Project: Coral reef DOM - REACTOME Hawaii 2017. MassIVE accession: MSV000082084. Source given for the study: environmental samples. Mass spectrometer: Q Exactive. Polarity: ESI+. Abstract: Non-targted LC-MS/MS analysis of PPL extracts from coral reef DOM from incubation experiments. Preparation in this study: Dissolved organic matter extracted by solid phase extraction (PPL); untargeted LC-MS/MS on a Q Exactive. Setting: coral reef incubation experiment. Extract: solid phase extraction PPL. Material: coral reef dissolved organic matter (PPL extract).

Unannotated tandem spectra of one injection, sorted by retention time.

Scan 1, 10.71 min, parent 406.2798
(259.1536 28) | (185.0808 100) | (157.0137 10) | (129.0182 94)

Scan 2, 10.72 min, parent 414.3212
(397.2950 10) | (291.2312 7) | (271.1537 100) | (247.2054 5) | (209.1171 14) | (183.1017 5) | (177.1123 7) | (165.0911 47) | (147.0804 6) | (133.0859 28)
(121.0648 70) | (93.0699 9) | (89.0597 51) | (85.1013 20)

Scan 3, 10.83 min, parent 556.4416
(539.4159 9) | (447.3468 6) | (371.2282 6) | (301.2733 4) | (257.2476 9) | (177.1123 18) | (133.0860 58) | (117.0910 7) | (89.0598 100) | (87.0441 5)
(85.1013 17)

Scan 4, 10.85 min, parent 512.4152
(495.3888 13) | (447.3471 5) | (327.2010 9) | (301.2733 5) | (257.2472 7) | (177.1121 16) | (133.0859 55) | (117.0910 6) | (97.1012 4) | (89.0597 100)
(85.1013 19)

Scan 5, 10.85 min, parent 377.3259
(377.3286 9) | (195.1227 47) | (177.1120 9) | (151.0966 7) | (133.0859 48) | (107.0704 6) | (89.0597 100) | (85.1013 42)

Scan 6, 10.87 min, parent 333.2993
(283.2416 8) | (221.1205 5) | (151.0966 61) | (133.0858 24) | (107.0704 5) | (89.0597 100) | (87.0440 4) | (85.1013 53) | (83.0856 4)

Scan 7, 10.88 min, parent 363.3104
(363.3074 7) | (195.1228 19) | (177.1122 6) | (151.0966 5) | (133.0859 36) | (107.0703 6) | (89.0598 100) | (85.1013 16)

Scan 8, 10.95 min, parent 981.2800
(504.1067 6) | (447.3477 9) | (430.0874 13) | (429.0885 16) | (416.0362 6) | (415.0349 12) | (360.0292 30) | (359.0291 53) | (356.0691 13) | (355.0703 32)
(345.9768 6) | (344.9772 13) | (300.0616 40) | (299.0612 100) | (286.0102 6) | (285.0096 19) | (281.0491 10) | (240.0953 14) | (239.0949 51) | (227.0224 7)
(226.0440 11) | (225.0429 40) | (221.0845 15) | (168.0567 7) | (167.0555 53) | (149.0450 24) | (91.0574 65)

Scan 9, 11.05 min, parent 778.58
(665.4962 35) | (566.4273 15) | (552.4118 57) | (453.3441 29) | (439.3274 51) | (411.3335 14) | (361.0247 5) | (359.0284 10) | (357.0681 11) | (355.0702 15)
(340.2599 58) | (326.2438 50) | (301.0569 9) | (299.0611 13) | (295.2374 12) | (287.0065 5) | (285.0077 8) | (281.2209 10) | (227.1754 100) | (223.0642 10)
(213.1595 46) | (199.1804 58) | (185.1654 20) | (167.0551 6) | (91.0573 21) | (86.0964 55)

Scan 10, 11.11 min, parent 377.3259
(195.1227 22) | (133.0859 36) | (89.0597 100) | (85.1012 14)

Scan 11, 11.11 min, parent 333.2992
(151.0966 30) | (133.0859 18) | (107.0701 6) | (89.0597 100) | (85.1012 17)

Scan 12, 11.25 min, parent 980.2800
(503.1064 5) | (447.3443 5) | (429.0886 24) | (418.9946 5) | (415.0364 13) | (359.0286 60) | (355.0703 37) | (344.9764 16) | (342.9976 5) | (341.0177 4)
(299.0612 100) | (295.1017 4) | (285.0093 19) | (283.0311 5) | (281.0503 10) | (268.9784 5) | (239.0949 50) | (227.0222 6) | (225.0429 34) | (221.0847 16)
(167.0555 44) | (149.0448 16) | (91.0574 50)

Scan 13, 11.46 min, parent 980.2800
(503.1083 5) | (447.3466 6) | (429.0884 23) | (418.9923 6) | (415.0372 11) | (359.0285 51) | (355.0695 34) | (344.9757 13) | (342.9987 6) | (299.0611 100)
(295.1025 4) | (285.0092 19) | (283.0305 7) | (281.0506 10) | (239.0948 52) | (227.0226 4) | (225.0429 34) | (221.0847 15) | (167.0556 41) | (149.0448 17)
(91.0573 53)

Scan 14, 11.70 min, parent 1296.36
(447.3467 12) | (431.0872 14) | (430.0909 14) | (429.0876 29) | (371.1021 15) | (361.0262 20) | (360.0272 29) | (359.0288 69) | (357.0687 21) | (356.0712 38)
(355.0699 87) | (344.9760 13) | (303.0218 5) | (301.0594 18) | (300.0622 18) | (299.0605 79) | (287.0076 7) | (286.0100 25) | (285.0090 63) | (283.0299 5)
(281.0504 13) | (269.9774 6) | (268.9777 7) | (239.0952 24) | (225.0424 27) | (167.0554 51) | (149.0453 12) | (91.0574 100)

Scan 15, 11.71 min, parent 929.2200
(929.2244 100) | (469.7377 5) | (431.0898 5) | (418.9962 7) | (362.0255 6) | (361.0284 6) | (360.6902 4) | (360.0285 10) | (359.0275 9) | (358.0707 10)
(357.0685 10) | (355.0709 10) | (301.0613 5) | (299.0606 10) | (287.0046 6) | (286.0113 6) | (285.0084 9) | (223.0655 4) | (167.0556 9) | (165.8367 4)
(161.8996 4) | (155.9970 4) | (117.9090 4) | (101.1380 5) | (91.0575 53)

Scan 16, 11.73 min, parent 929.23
(929.2244 100) | (908.9639 5) | (892.2044 4) | (510.2476 5) | (431.0908 4) | (362.0278 6) | (361.0274 6) | (360.0277 8) | (359.0268 9) | (358.0678 8)
(357.0677 16) | (356.0714 8) | (355.0699 15) | (301.0588 6) | (300.0609 5) | (299.0602 4) | (287.0086 7) | (286.0092 4) | (285.0096 14) | (225.0422 5)
(167.0555 7) | (138.1561 4) | (130.9396 4) | (100.1066 4) | (92.0562 4) | (91.0574 53)

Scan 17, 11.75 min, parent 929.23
(929.2260 100) | (909.7728 4) | (614.1097 4) | (494.7150 3) | (447.3474 5) | (432.0887 4) | (431.0906 4) | (403.4648 4) | (362.0284 5) | (361.0263 17)
(360.0277 6) | (358.0700 7) | (357.0685 15) | (356.0704 15) | (355.0705 13) | (302.0570 5) | (301.0579 7) | (300.0627 7) | (299.0601 12) | (287.0059 13)
(286.0085 7) | (285.0098 12) | (223.0633 5) | (181.0714 3) | (167.0550 11) | (149.0451 3) | (148.1052 3) | (91.0573 44)

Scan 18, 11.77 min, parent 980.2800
(503.1096 5) | (447.3467 6) | (429.0885 22) | (418.9986 5) | (415.0345 8) | (359.0286 52) | (355.0699 32) | (344.9767 13) | (342.9965 4) | (299.0611 100)
(295.1032 4) | (285.0094 21) | (283.0292 5) | (281.0509 10) | (239.0950 47) | (227.0223 5) | (225.0429 35) | (221.0845 12) | (167.0555 40) | (149.0450 15)
(91.0573 44)

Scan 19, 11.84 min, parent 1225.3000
(1225.2897 21) | (447.3459 14) | (432.0901 6) | (431.0866 15) | (430.0905 6) | (429.0872 6) | (362.0278 24) | (361.0246 34) | (360.0294 31) | (359.0283 39)
(358.0688 25) | (357.0685 53) | (356.0694 38) | (355.0707 46) | (301.0587 35) | (300.0612 25) | (299.0613 54) | (288.0088 14) | (287.0067 23) | (286.0096 32)
(285.0087 48) | (239.0955 7) | (226.0433 6) | (225.0436 26) | (168.0559 6) | (167.0556 35) | (93.0541 7) | (91.0574 100)

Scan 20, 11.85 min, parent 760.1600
(445.0819 11) | (418.9944 6) | (371.0652 100) | (359.0298 10) | (355.0698 13) | (299.0615 6) | (285.0098 10) | (237.0794 7) | (107.0522 8) | (91.0574 15)

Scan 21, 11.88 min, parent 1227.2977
(1227.3010 100) | (825.0867 5) | (665.7679 6) | (596.1696 6) | (361.0244 8) | (357.0685 10) | (355.0711 7) | (311.7530 6) | (287.0057 8) | (286.0093 5)
(239.0950 7) | (124.9443 5) | (91.0572 38)

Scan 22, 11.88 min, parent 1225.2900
(1225.2994 44) | (447.3458 14) | (431.0872 14) | (429.0888 6) | (362.0252 20) | (361.0262 43) | (360.0294 29) | (359.0677 7) | (359.0276 35) | (358.0689 26)
(357.0674 46) | (356.0714 41) | (355.0698 40) | (302.0598 12) | (301.0585 32) | (300.0631 34) | (299.0616 46) | (288.0049 6) | (287.0061 28) | (286.0096 19)
(285.0088 47) | (268.9773 14) | (239.0942 12) | (225.0428 15) | (167.0555 34) | (149.0450 16) | (93.0542 8) | (91.0574 100)

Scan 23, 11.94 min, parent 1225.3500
(447.3448 10) | (431.0891 15) | (430.0911 14) | (429.0900 12) | (373.0973 10) | (362.0258 16) | (361.0266 38) | (360.0295 30) | (359.0678 9) | (359.0285 46)
(358.0692 29) | (357.0684 52) | (356.0709 42) | (355.0703 52) | (301.0591 35) | (300.0618 32) | (299.0610 57) | (288.0071 11) | (287.0066 31) | (286.0091 28)
(285.0088 44) | (239.0949 13) | (225.0424 18) | (169.0524 10) | (167.0554 30) | (149.0450 11) | (93.0542 12) | (91.0574 100)

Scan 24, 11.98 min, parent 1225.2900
(1225.2982 17) | (447.3456 10) | (432.0887 10) | (431.0870 9) | (430.0889 9) | (362.0281 14) | (361.0262 37) | (360.0288 30) | (359.0684 9) | (359.0283 32)
(358.0682 20) | (357.0692 41) | (356.0715 38) | (355.0701 38) | (301.0584 29) | (300.0615 26) | (299.0610 42) | (287.0063 26) | (286.0089 25) | (285.0088 41)
(268.9773 12) | (239.0948 10) | (227.0411 9) | (225.0426 18) | (167.0555 30) | (149.0452 12) | (93.0542 11) | (91.0574 100)

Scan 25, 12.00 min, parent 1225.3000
(1225.2998 19) | (447.3485 11) | (432.0871 10) | (431.0898 12) | (430.0877 11) | (362.0261 16) | (361.0266 36) | (360.0282 33) | (359.0287 35) | (358.0679 23)
(357.0683 51) | (356.0710 39) | (355.0693 45) | (303.0199 10) | (302.0584 15) | (301.0582 29) | (300.0616 31) | (299.0608 47) | (287.0065 28) | (286.0090 27)
(285.0082 36) | (239.0951 12) | (226.0433 9) | (225.0439 16) | (167.0554 33) | (149.0450 14) | (93.0543 11) | (91.0574 100)

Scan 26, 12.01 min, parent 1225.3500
(447.3468 16) | (431.0881 19) | (430.0885 12) | (429.0893 12) | (373.0977 12) | (371.1013 10) | (362.0255 19) | (361.0270 45) | (360.0290 36) | (359.0284 39)
(358.0678 26) | (357.0681 53) | (356.0707 50) | (355.0701 62) | (302.0596 13) | (301.0584 42) | (300.0609 35) | (299.0611 56) | (287.0070 32) | (286.0093 28)
(285.0087 40) | (239.0953 12) | (226.0433 10) | (225.0421 20) | (168.0560 10) | (167.0555 33) | (149.0451 10) | (91.0573 100)

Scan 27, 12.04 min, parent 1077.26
(1077.2645 71) | (584.3188 8) | (447.3456 8) | (432.0875 9) | (431.0862 13) | (363.0234 8) | (362.0264 14) | (361.0266 46) | (360.0299 13) | (359.0282 30)
(358.0682 37) | (357.0678 65) | (356.0689 49) | (355.0697 34) | (332.0938 8) | (303.0591 8) | (302.0576 14) | (301.0591 29) | (300.0615 40) | (299.0605 45)
(287.0068 46) | (286.0087 31) | (285.0067 49) | (250.7902 7) | (225.0427 15) | (167.0554 30) | (149.0441 7) | (91.0573 100)

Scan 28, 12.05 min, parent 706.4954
(663.4543 35) | (607.3914 56) | (551.3286 53) | (495.2660 100) | (439.2033 55) | (383.1409 31) | (327.0760 10)

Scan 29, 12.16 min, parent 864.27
(447.3462 6) | (429.0887 20) | (373.0805 10) | (371.1019 23) | (359.0287 55) | (355.0700 100) | (344.9779 7) | (342.9970 6) | (303.0186 6) | (299.0611 68)
(285.0092 62) | (283.0294 5) | (281.0499 10) | (268.9776 9) | (239.0955 10) | (237.0793 85) | (225.0433 23) | (223.0635 11) | (167.0556 25) | (149.0447 11)
(91.0574 72)

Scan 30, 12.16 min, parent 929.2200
(929.2254 100) | (886.8911 4) | (855.5858 4) | (800.2673 4) | (531.4415 4) | (432.0863 4) | (431.0836 6) | (385.1781 4) | (362.0275 8) | (361.0250 17)
(359.0279 15) | (358.0692 7) | (357.0687 22) | (356.0699 17) | (355.0700 14) | (303.0596 4) | (301.0604 14) | (300.0611 7) | (299.0615 18) | (288.0094 5)
(287.0072 14) | (286.0074 4) | (285.0089 8) | (169.0528 4) | (167.0552 14) | (145.9125 3) | (93.0542 5) | (91.0573 46)
